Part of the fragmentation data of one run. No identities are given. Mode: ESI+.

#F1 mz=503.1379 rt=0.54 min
160.1282 5
198.0809 5
200.0674 6
266.1504 5
267.0630 5
273.0672 5
316.9004 5
323.1044 6
327.0874 5
341.0845 10
387.0471 5
390.1200 5
427.4374 5
503.1354 100

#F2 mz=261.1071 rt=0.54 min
96.0729 8
119.0509 9
127.0373 6
133.0281 7
137.0552 5
156.0187 5
168.0509 6
195.0351 5
226.0857 8
241.1281 6
244.0555 7
245.0618 7
253.0437 5
261.1109 100

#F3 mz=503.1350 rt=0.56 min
205.0096 6
261.1065 6
266.0575 5
267.1609 5
285.1192 7
286.0927 5
309.2363 6
313.0338 5
338.0687 9
341.0861 18
343.0951 6
352.0397 6
399.0945 6
503.1362 100

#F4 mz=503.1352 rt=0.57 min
190.0965 6
227.0914 4
248.0874 4
261.0646 7
287.1157 6
300.9933 5
327.0807 7
337.1066 9
337.1394 4
339.1028 6
341.0752 21
373.8894 5
387.0424 8
503.1384 100

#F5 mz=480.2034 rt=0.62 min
120.0750 12
121.0840 11
147.0603 6
166.0852 100
167.0876 16
245.0272 6
257.0020 7
269.0929 8
292.9319 7
337.1154 14
338.1087 27
374.3489 7
449.2159 7
451.9785 7

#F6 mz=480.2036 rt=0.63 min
79.0477 6
120.0757 40
164.9156 6
166.0850 100
167.0879 10
209.0697 10
217.0732 7
235.0348 8
256.9647 6
315.1257 6
337.0500 6
337.1034 17
363.1190 7
379.0152 7

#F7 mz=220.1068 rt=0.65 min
94.0581 9
95.0557 11
106.0317 4
143.9796 5
147.0899 6
151.0197 4
159.0514 5
174.9934 5
176.1154 100
177.1167 12
188.0350 4
190.9828 5
191.0214 6
220.1078 25

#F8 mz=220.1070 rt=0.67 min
94.0632 4
95.0549 13
99.0364 4
107.0323 3
131.0305 4
132.0771 7
136.9262 4
149.1099 3
176.1158 100
177.1163 13
195.0491 3
197.0069 3
199.0297 4
220.1091 18

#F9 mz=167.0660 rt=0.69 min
84.9541 6
105.0277 7
105.0516 5
108.0766 4
120.0771 100
121.0844 9
125.0278 5
143.9930 4
144.9796 4
149.0594 9
149.8478 3
150.0583 3
152.0581 4
167.0657 41

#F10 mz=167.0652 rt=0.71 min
83.0454 10
84.9547 18
91.0185 9
105.0319 10
109.0225 8
111.0767 7
115.9955 5
120.0792 34
140.0229 7
143.0435 12
143.9933 11
151.0716 8
164.0370 8
167.0647 100

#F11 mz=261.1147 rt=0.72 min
98.9763 10
124.9875 6
160.9788 10
169.0864 5
189.0030 9
196.1052 6
197.0679 7
207.0995 6
214.0474 7
230.0201 7
232.9874 6
261.1107 100

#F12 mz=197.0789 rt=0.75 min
85.0343 8
107.0796 7
138.0413 6
149.0340 7
150.1237 7
154.0869 6
154.9467 8
165.0497 9
172.9774 9
179.0341 6
182.0294 8
185.0500 8
190.9852 6
197.0772 100

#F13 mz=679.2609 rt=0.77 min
337.0450 5
337.1059 69
338.0740 7
362.8969 7
365.1354 100
365.1750 9
366.1412 12
367.1415 8
391.1158 6
510.1183 5
527.9658 5
562.7948 5
622.0374 8
644.0125 5

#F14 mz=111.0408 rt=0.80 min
96.0027 22
97.0070 7
99.0158 15
100.8680 8
111.0391 100

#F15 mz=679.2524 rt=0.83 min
289.1742 4
312.8465 4
337.1042 58
338.1102 22
365.1381 100
366.1403 36
367.1386 6
402.1461 5
430.8977 4
446.2510 5
447.9019 5
533.4956 5
561.9155 7
649.8397 5

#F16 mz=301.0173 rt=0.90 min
183.9793 4
185.0827 9
186.0870 18
187.0957 7
201.0753 8
205.0353 9
219.0432 8
221.0565 100
223.0560 16
244.0449 5
250.0258 7
259.8385 5
263.1130 5
276.0786 5

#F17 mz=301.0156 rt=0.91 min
185.0789 4
186.0863 10
221.0574 100
222.0609 16
223.0562 19
299.0672 5

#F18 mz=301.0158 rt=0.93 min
185.0759 7
186.0870 13
204.0324 6
205.0378 3
221.0579 100
222.0622 14
223.0552 18
301.0161 10

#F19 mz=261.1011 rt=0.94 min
142.9393 51
144.9258 59
154.9386 76
156.9954 84
187.0249 49
199.1248 70
209.0094 49
209.0671 59
216.0914 100
222.0212 76
232.9979 78
237.0484 62
243.1312 59
244.0707 57

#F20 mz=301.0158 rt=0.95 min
114.0854 4
157.0826 4
186.0879 20
204.0301 13
221.0569 100
222.0587 16
223.0577 14
247.0831 3
301.0162 16

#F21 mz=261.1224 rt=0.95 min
113.0632 57
164.9809 63
165.0892 63
181.1175 39
188.0820 43
190.9246 100
193.0535 63
197.1251 41
199.0630 48
206.0437 52
214.1126 39
219.0686 39
242.1342 50
245.0363 43

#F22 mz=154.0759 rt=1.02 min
105.0372 9
110.0658 6
113.9657 7
114.0397 8
120.9060 7
123.0396 10
131.0441 7
133.0488 14
134.0573 9
136.0819 7
140.9994 9
142.0508 11
144.0285 8
154.0732 100

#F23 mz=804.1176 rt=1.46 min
181.0817 7
183.0992 100
213.0464 5
337.1056 10
392.9558 6
488.5342 5
496.7812 7
518.8458 7
589.3857 6
610.8225 8
644.0193 20
644.9907 8
683.4999 5
736.0120 7

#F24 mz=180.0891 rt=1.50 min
135.0507 4
136.0750 9
139.0170 6
143.1059 11
151.0675 6
152.9481 5
153.0661 7
159.0847 6
162.0778 21
166.0628 5
168.0870 12
171.0851 100
173.0777 6
180.0889 86

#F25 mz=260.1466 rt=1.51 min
90.9715 15
125.0927 20
132.1010 13
139.0726 15
143.1019 37
144.1118 24
147.1111 17
159.0406 13
170.1157 14
180.0914 100
190.0184 15
217.0731 30
243.0182 13
244.9325 15

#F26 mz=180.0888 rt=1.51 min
83.0495 6
84.9537 4
107.0844 5
119.0827 3
125.0916 9
141.0298 4
143.1014 14
144.0634 3
155.0381 3
162.0765 5
171.0835 100
180.0903 52

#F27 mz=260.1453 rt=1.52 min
125.0930 32
132.0998 11
143.1051 23
144.0552 11
158.9719 13
162.0856 20
171.0818 50
180.0884 100
187.9735 12
198.0413 17
201.0958 15
215.0348 12
217.0774 12
227.0078 12

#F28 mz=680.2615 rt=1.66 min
145.0425 6
225.1150 4
302.8198 6
336.8689 4
337.1039 59
337.1449 6
338.1083 11
365.1327 100
366.1366 16
371.0475 5
446.0386 4
489.8015 5
502.4259 5
557.9257 6

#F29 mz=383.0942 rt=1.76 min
129.0441 3
183.0967 3
185.0367 4
221.0432 5
223.0939 4
225.1118 19
229.8566 5
233.0764 4
281.0431 4
313.0259 5
327.0616 4
366.0305 4
381.1321 5
383.0988 100

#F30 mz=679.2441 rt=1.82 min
85.0574 3
337.1068 53
338.1100 7
345.0396 4
349.1046 4
365.1342 100
366.1401 21
367.1386 6
426.0609 4
431.4691 5
484.5224 5
517.9695 4
521.1662 3
534.9156 3

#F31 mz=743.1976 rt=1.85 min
153.0606 8
289.0757 6
304.1770 8
383.0967 100
384.0949 19
385.1086 10
427.1186 7
444.0173 8
505.1673 8
548.0676 7
559.1964 7
566.4922 10
571.4346 9
644.0037 7

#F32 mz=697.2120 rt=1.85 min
201.0067 6
236.0609 6
237.0277 6
290.9013 8
303.1209 7
337.1043 100
338.1037 11
339.1056 13
365.1261 7
383.0872 23
384.0970 12
500.8152 7
536.5114 8
595.9280 6

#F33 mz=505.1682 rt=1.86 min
235.0885 8
261.1125 13
303.0065 8
337.0566 8
337.1061 26
346.9518 9
347.0990 9
364.4177 10
369.0752 8
383.1071 12
391.0252 9
427.0835 10
457.0702 9
505.1677 100

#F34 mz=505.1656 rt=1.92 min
139.0440 7
164.0719 5
165.0945 6
167.1208 5
170.0780 5
175.0255 6
261.1126 6
265.0639 7
265.1367 5
337.1027 20
371.0791 6
406.0632 6
417.1092 5
505.1674 100

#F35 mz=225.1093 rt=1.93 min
99.0405 7
113.0572 9
123.0628 4
139.1129 6
140.9706 6
145.1009 6
147.1116 4
167.0884 4
182.9711 5
189.9890 5
193.0793 7
215.0998 6
215.9931 5
225.1088 100

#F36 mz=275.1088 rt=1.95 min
107.0775 7
138.0484 5
151.0480 5
151.9733 5
152.9943 4
157.0814 4
192.0508 5
192.9402 4
221.9237 6
229.0179 6
233.0191 9
275.1105 100

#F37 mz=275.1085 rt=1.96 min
127.0353 6
138.0477 6
139.0386 5
148.0475 9
149.0142 8
175.9961 6
177.0372 6
183.1124 7
188.0395 7
199.0872 5
201.0410 6
229.0430 8
255.0434 8
275.1116 100

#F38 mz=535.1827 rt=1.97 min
202.0860 7
223.0934 11
225.1070 21
226.1115 9
301.1154 7
303.0924 11
334.1410 8
337.1033 100
338.1091 18
369.1445 7
402.1299 10
440.4848 7
488.0584 8
535.1871 66

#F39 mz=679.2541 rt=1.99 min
243.0116 5
335.1862 4
337.0607 5
337.1033 60
338.1077 13
365.1387 100
365.3818 4
366.1410 28
367.1253 5
422.1061 5
453.0178 4
460.1009 5
475.9973 4
576.1762 4

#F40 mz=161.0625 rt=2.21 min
105.0295 7
110.9715 5
125.0556 8
126.0418 17
136.0102 8
138.0365 9
138.9431 4
141.9477 5
143.0651 6
150.9770 7
151.0691 8
161.0623 100

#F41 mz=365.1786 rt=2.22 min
137.0512 2
167.0674 8
182.0715 3
230.1017 3
243.0976 4
277.0808 4
305.0861 4
319.1355 4
321.1160 3
324.1993 11
347.1683 43
348.1710 4
363.1370 4
365.1805 100

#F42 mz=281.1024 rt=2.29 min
173.0072 19
185.0757 62
207.0932 17
214.0489 21
219.0635 27
223.0542 49
223.0940 71
232.0576 37
241.0150 19
259.0747 27
263.0934 26
268.0682 100
277.0682 17
281.1035 54

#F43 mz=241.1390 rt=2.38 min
124.1058 8
126.0536 15
155.0669 9
167.1056 12
177.0966 8
181.0980 8
195.1396 8
197.1255 7
207.1381 20
220.0951 11
223.1083 35
223.1361 11
225.1098 15
241.1395 100

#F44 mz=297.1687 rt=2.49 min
93.0600 8
137.0602 8
143.0884 8
158.0203 8
191.1035 7
195.0655 8
207.1108 6
219.0108 7
255.0626 7
263.3248 7
279.1583 8
295.1152 11
295.1909 10
297.1700 100

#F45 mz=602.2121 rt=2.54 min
167.0699 10
237.1112 5
249.1124 100
250.1124 12
251.1269 8
267.1222 22
405.1864 8
495.1537 6
521.1882 8
521.6879 6
522.1880 5
599.3267 49
600.3254 18
602.2128 57

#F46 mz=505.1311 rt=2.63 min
133.0826 4
147.0424 4
181.0462 9
182.0506 3
213.1857 3
261.1066 14
265.1006 3
265.1414 7
267.1588 12
283.1402 3
309.0093 4
349.1414 3
502.1337 4
505.1331 100

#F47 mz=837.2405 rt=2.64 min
156.0068 16
157.0139 3
223.1396 3
249.1064 5
267.1293 9
285.0195 100
286.0183 9
287.0185 25
288.0338 4
353.1888 5
575.2079 6
576.2156 4
711.4567 4
746.0712 3

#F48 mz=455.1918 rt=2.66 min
85.0230 10
103.0346 17
107.0435 17
127.0359 100
128.0398 7
145.0461 43
149.0942 13
187.0572 14
215.0720 6
227.0902 6
253.0786 7
271.0803 16
453.2332 14
455.1884 7

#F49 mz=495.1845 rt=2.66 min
137.0544 4
163.0708 8
181.0479 78
182.0556 7
199.0600 6
207.1005 6
233.0775 8
251.1252 6
283.1502 9
326.0930 7
337.1059 4
343.1057 10
413.1669 4
495.1840 100

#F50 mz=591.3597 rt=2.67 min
89.0556 49
133.0689 29
133.0824 42
177.1097 23
221.1358 33
277.0994 21
307.1474 37
337.1043 90
338.1197 30
365.1381 40
397.2516 18
417.1600 21
589.1934 18
591.3663 100

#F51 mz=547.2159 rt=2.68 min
123.0391 2
247.0949 2
250.1236 3
293.1013 3
305.1525 3
307.1534 11
309.1657 2
323.1419 2
337.1038 31
338.1037 5
365.1425 3
544.2090 3
545.2046 4
547.2147 100

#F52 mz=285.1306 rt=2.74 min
111.0741 7
121.0972 6
129.9773 5
151.1134 5
159.0989 5
160.0718 6
197.0069 5
207.1032 5
209.1106 10
211.0934 9
267.1280 6
268.1421 6
283.1556 13
285.1304 100

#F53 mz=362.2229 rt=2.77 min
89.0553 100
133.0807 75
161.0875 16
163.0739 43
165.0894 17
167.0663 26
177.1084 59
221.1228 21
244.0742 20
245.1351 15
261.1032 16
303.1543 16
329.1722 15
344.1821 15

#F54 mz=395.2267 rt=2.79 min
89.0548 62
133.0834 47
144.0758 52
166.0874 57
167.0670 40
188.1023 58
210.1094 36
211.0935 100
221.1389 28
263.0754 30
283.1846 18
337.1567 19
393.1839 89
393.2224 67

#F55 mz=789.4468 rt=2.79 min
249.1050 2
271.0590 2
425.1692 2
441.2480 2
454.9024 2
473.1474 3
542.8318 2
598.1941 2
599.2735 2
601.1906 3
601.2397 2
603.2092 2
785.4869 4
789.4465 100

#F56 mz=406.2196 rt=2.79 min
89.0562 20
149.0548 5
153.0469 5
165.0860 6
181.0501 5
191.0654 6
209.0787 5
219.0999 5
272.1495 23
273.1564 7
403.7132 7
404.1826 7
404.2113 8
406.2184 100

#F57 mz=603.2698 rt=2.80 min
227.0592 4
245.0674 10
263.0806 12
415.1644 100
416.1686 20
433.1729 5

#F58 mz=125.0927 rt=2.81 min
83.0768 5
84.9540 6
97.0638 5
97.0959 12
98.1011 5
125.0924 100

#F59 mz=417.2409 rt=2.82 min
89.0551 100
133.0839 60
144.0739 60
163.0367 19
166.0888 35
175.0926 17
177.1084 37
187.0393 19
221.1395 22
232.1327 18
245.0711 44
263.0849 38
415.1665 78
417.2346 26

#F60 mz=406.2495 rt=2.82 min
80.0489 24
89.0535 74
90.0592 19
102.0654 19
124.0846 18
133.0831 75
146.0912 48
155.0962 70
168.1021 22
177.1096 100
211.0918 28
221.1372 24
353.2062 19
391.2123 18

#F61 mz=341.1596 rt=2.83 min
105.0306 9
155.0291 12
163.0753 56
169.0482 100
170.0540 81
171.0619 9
181.0475 22
245.1166 9
263.1291 14
291.1279 14
305.1439 10
339.1065 10
339.1756 24
341.1602 25

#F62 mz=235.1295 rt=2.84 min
125.0610 7
132.0498 7
150.0577 9
154.0547 7
157.0614 10
159.0620 8
176.0404 10
179.1055 9
186.0886 7
214.0852 7
214.1142 12
217.1238 8
225.1103 7
235.1292 100

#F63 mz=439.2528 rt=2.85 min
89.0553 26
133.0824 88
144.0722 34
163.0557 14
166.0876 67
167.1026 16
177.1112 22
188.1034 19
210.1153 14
232.1336 14
243.1510 22
283.1830 14
437.1870 21
437.2503 100

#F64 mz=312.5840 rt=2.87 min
109.0989 9
125.0613 7
141.0867 6
149.0555 100
151.0339 12
161.0940 8
181.0481 27
195.0638 5
207.1006 7
209.1137 9
211.1304 9
223.1585 7
265.1404 5
279.1362 10

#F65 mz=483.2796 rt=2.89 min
89.0546 90
133.0842 100
144.0748 53
166.0896 73
177.1095 46
188.1024 61
199.1305 23
210.1143 45
221.1396 26
232.1301 30
254.1418 19
480.2475 18
481.2406 41
481.2765 30

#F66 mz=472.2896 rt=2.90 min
89.0545 100
124.0753 29
131.0680 16
133.0817 58
146.0918 18
155.0968 20
161.0569 15
168.1035 19
177.1108 52
199.1228 28
221.1378 18
233.0724 14
469.2741 18
470.2807 28

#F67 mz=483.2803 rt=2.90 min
89.0553 34
133.0825 77
134.0876 15
144.0791 23
166.0877 47
177.1113 21
188.1025 79
210.1192 20
232.1325 14
281.1345 16
283.1507 15
480.2629 15
481.2408 100
481.2803 67

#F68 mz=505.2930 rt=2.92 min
89.0541 74
133.0814 55
144.0755 61
155.0970 26
166.0890 37
177.1102 53
188.1050 26
233.0770 30
285.0652 46
293.1361 54
293.1731 27
295.0518 93
313.0609 100
502.2649 26

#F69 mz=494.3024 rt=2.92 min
89.0550 45
133.0833 100
177.1104 77
199.1233 49
233.0776 70
267.0527 50
281.1307 56
283.1505 48
285.0650 67
301.0978 58
303.0328 91
304.0383 38
459.1296 36
491.2652 48

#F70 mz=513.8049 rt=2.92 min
89.0534 46
133.0835 70
149.0598 34
177.1100 88
191.1400 43
209.1559 29
211.1691 29
230.0733 44
233.0760 100
283.0269 32
300.9928 43
306.1390 35
307.1548 37
511.2541 39

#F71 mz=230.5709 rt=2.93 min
105.0286 100
106.0331 9
145.0174 4
149.0553 17
150.0614 16
160.9900 11
163.0272 11
178.9993 27
180.0027 3
181.0361 17
197.0119 33
207.0507 19
215.0208 29
225.0634 18

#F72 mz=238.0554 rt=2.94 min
105.0291 100
117.0877 5
125.0834 6
149.0558 71
150.0635 6
161.0933 8
163.0741 8
183.0616 7
200.9779 9
200.9995 6
211.1018 6
212.9812 14
219.1036 7
220.9896 6

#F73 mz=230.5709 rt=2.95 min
105.0291 100
106.0332 16
145.0128 5
149.0565 42
150.0597 20
160.9921 20
163.0265 18
178.9992 39
181.0343 14
197.0097 45
198.0126 6
207.0529 30
215.0216 38
225.0642 30

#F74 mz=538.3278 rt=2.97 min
89.0554 47
102.0620 22
117.0841 15
133.0834 100
155.0993 24
177.1118 60
186.1153 18
199.1261 25
221.1380 29
230.0665 29
423.2017 16
503.2939 15
535.2902 24
536.3169 15

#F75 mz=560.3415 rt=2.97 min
89.0533 95
102.0644 30
124.0780 19
133.0827 98
146.0918 26
155.0975 35
177.1098 100
199.1221 58
221.1350 41
243.1526 39
337.1036 51
351.1761 28
351.2060 22
353.2194 19

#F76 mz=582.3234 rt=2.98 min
89.0537 7
144.0739 3
166.0917 4
188.1000 5
254.1407 3
267.1554 6
337.0979 7
351.1836 3
571.3258 5
571.8339 6
579.3066 10
579.8204 5
579.8405 5
582.3229 100

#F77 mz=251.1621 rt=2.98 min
105.0359 7
145.0164 8
145.0956 10
149.0913 6
151.0792 8
174.0370 8
176.1123 8
181.0597 10
195.0972 9
208.1157 6
214.1278 6
241.1113 6
247.0808 6
251.1591 100

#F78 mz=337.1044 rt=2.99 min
99.0368 1
113.0113 1
192.0365 1
206.0718 1
221.0797 1
241.1112 1
259.1632 1
277.1327 1
317.1616 1
317.1776 1
321.1655 1
335.1092 1
335.1835 18
337.1041 100

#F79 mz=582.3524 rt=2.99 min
89.0540 75
133.0834 100
134.0862 22
155.0957 58
166.0908 19
177.1115 34
199.1242 29
221.1369 57
243.1471 17
265.1649 19
267.1490 17
337.1015 21
579.2742 16
579.3006 27

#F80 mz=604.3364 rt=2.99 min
89.0526 3
133.0797 4
149.0561 3
166.0904 3
177.1096 3
337.1065 3
365.1446 3
593.3472 4
593.8584 5
601.2593 3
601.3196 7
601.8487 8
602.3548 6
604.3332 100

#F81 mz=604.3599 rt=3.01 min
89.0536 84
133.0816 100
146.0898 24
177.1114 67
199.1223 31
210.1159 21
221.1358 60
243.1517 22
265.1646 33
337.1011 30
351.2088 18
365.1395 27
601.3134 38
601.8535 19

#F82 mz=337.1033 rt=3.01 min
95.0394 1
129.0521 2
152.0785 1
161.0885 1
164.1044 1
213.0868 1
214.0953 1
225.0818 1
233.0816 1
238.0700 1
305.1397 1
321.2110 1
335.1862 17
337.1042 100

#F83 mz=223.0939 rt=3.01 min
85.0955 7
105.0268 12
112.0493 7
156.9642 8
164.0599 6
169.0311 9
188.1127 7
190.0924 8
192.9978 8
205.1074 8
207.1332 7
212.0643 10
215.0255 6
223.0925 100

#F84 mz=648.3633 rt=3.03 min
89.0554 12
133.0835 30
168.1040 5
177.1113 13
199.1229 7
320.1811 5
335.1953 5
337.1043 100
338.1084 11
391.1741 6
552.0522 5
645.8865 11
646.3867 9
648.3608 92

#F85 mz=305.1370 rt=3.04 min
109.0616 6
150.0647 3
177.0814 4
186.1762 4
193.0742 4
224.0820 6
238.0977 3
258.9098 3
259.0868 6
264.1362 4
281.0537 6
287.1223 5
303.1273 6
305.1346 100

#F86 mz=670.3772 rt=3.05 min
89.0531 8
133.0832 16
144.0732 10
177.1144 18
181.0472 6
210.1161 5
221.1365 9
243.1473 6
271.1818 5
659.8857 6
667.3649 13
667.9069 10
668.3824 15
670.3745 100

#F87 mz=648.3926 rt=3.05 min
89.0547 7
124.0773 6
133.0807 7
155.0996 5
177.1113 14
247.1389 4
335.1867 7
337.1051 100
338.1114 8
365.1379 6
367.2085 4
444.2033 4
637.8616 5
645.9070 4

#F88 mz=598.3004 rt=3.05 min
177.0919 19
184.0711 47
185.0749 12
226.0862 11
251.1571 12
281.1673 16
308.1450 13
337.1077 16
338.1243 12
411.2028 16
417.1494 13
595.3350 51
596.3500 15
598.2975 100

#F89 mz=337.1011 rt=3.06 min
145.0861 1
147.0763 1
147.1158 1
191.1040 1
197.0093 1
233.1541 1
235.1351 1
243.0733 1
245.1732 1
311.1511 1
317.1816 1
335.0960 1
335.1810 7
337.1044 100

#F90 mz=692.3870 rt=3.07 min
133.0826 19
161.0970 11
177.1055 17
179.0691 10
335.1920 11
345.0882 13
349.1620 10
349.2001 12
352.2206 14
368.2191 11
377.1563 14
377.1898 14
383.1996 13
692.3849 100

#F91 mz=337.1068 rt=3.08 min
123.0796 1
141.0865 1
146.0981 1
151.1090 1
181.0869 1
196.2035 1
205.1583 1
235.1294 1
273.1856 1
306.1530 1
319.1942 1
331.2248 1
335.1840 11
337.1042 100

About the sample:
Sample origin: Homo sapiens
Mass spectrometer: maXis
This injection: material: skin; clinical group: healthy
Project: DrugMetabolism
MassIVE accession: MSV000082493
